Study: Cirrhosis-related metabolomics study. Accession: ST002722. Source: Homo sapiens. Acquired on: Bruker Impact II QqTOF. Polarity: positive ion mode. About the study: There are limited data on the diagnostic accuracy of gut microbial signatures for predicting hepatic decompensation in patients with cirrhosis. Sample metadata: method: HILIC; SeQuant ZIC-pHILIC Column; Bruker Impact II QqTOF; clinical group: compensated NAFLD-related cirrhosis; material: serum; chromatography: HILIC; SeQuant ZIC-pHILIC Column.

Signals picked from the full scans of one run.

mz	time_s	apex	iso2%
810.603	389	8.7e2	-
205.064	389	8.6e2	-
300.143	389	7.2e2	-
816.475	389	7.1e2	-
954.594	389	5.6e2	-
641.368	391	8.2e2	-
680.483	391	8.0e2	-
804.467	391	7.9e2	-
200.090	391	6.9e2	-
787.426	391	5.3e2	-
338.341	391	5.2e2	-
194.117	391	4.8e2	-
807.571	391	4.5e2	-
783.573	394	1.7e3	-
572.366	394	1.6e3	-
206.118	394	1.1e3	-
732.556	394	9.9e2	-
113.060	394	8.9e2	-
691.349	394	7.5e2	-
233.150	394	7.0e2	-
437.269	394	5.3e2	-
236.128	397	1.7e3	-
144.065	397	1.6e3	-
676.547	397	1.6e3	-
572.859	397	9.7e2	-
298.096	397	7.5e2	-
762.593	397	6.8e2	-
632.366	397	6.0e2	-
275.184	400	1.7e3	-
149.080	400	1.7e3	-
517.327	400	1.3e3	-
509.820	400	9.5e2	-
586.366	400	9.0e2	-
571.357	400	7.5e2	-
628.903	400	6.7e2	-
415.211	400	6.4e2	-
508.815	400	5.9e2	-
626.891	400	4.1e2	-
572.866	403	9.9e2	-
762.583	403	8.4e2	-
416.211	403	7.3e2	-
233.148	403	6.1e2	-
516.324	403	5.7e2	-
660.394	403	5.0e2	-
626.354	406	2.2e3	-
911.436	406	1.8e3	-
296.116	406	1.3e3	-
565.351	406	1.1e3	-
453.281	406	8.4e2	-
636.406	406	7.8e2	-
132.102	406	7.7e2	-
530.824	406	6.7e2	-
810.593	406	6.2e2	-
564.849	406	5.7e2	-
642.393	406	5.2e2	-
684.426	406	5.2e2	-
162.076	408	9.3e2	-
808.582	408	6.8e2	-
586.862	408	6.2e2	-
627.895	411	1.2e3	-
620.890	411	1.0e3	-
729.590	411	5.9e2	-
733.560	411	5.5e2	-
677.557	411	4.2e2	-
206.085	414	6.3e2	-
564.346	414	6.0e2	-
692.438	414	5.4e2	-
145.032	414	4.4e2	-
650.413	414	4.4e2	-
202.143	417	2.1e3	-
705.583	417	1.7e3	-
132.065	417	1.5e3	-
163.042	417	1.4e3	-
220.100	417	9.7e2	-
691.949	417	8.4e2	-
115.038	417	7.6e2	-
86.060	417	6.6e2	-
315.230	417	5.4e2	-
378.240	417	5.0e2	-
114.066	417	2.4e3	-
246.206	417	1.8e3	-
538.149	417	8.9e2	-
684.939	417	7.7e2	-
809.587	417	4.5e2	-
168.069	420	8.2e2	-
275.138	420	6.0e2	-
700.451	420	5.4e2	-
620.384	420	5.0e2	-
167.091	420	1.3e3	-
245.076	420	1.2e3	-
411.251	420	1.1e3	-
747.472	420	7.9e2	-
550.390	420	7.4e2	-
683.432	420	7.3e2	-
191.165	420	5.9e2	-
693.449	420	4.9e2	-
706.441	420	4.6e2	-
762.391	423	5.6e2	-
159.027	425	1.2e3	-
273.084	425	1.5e3	-
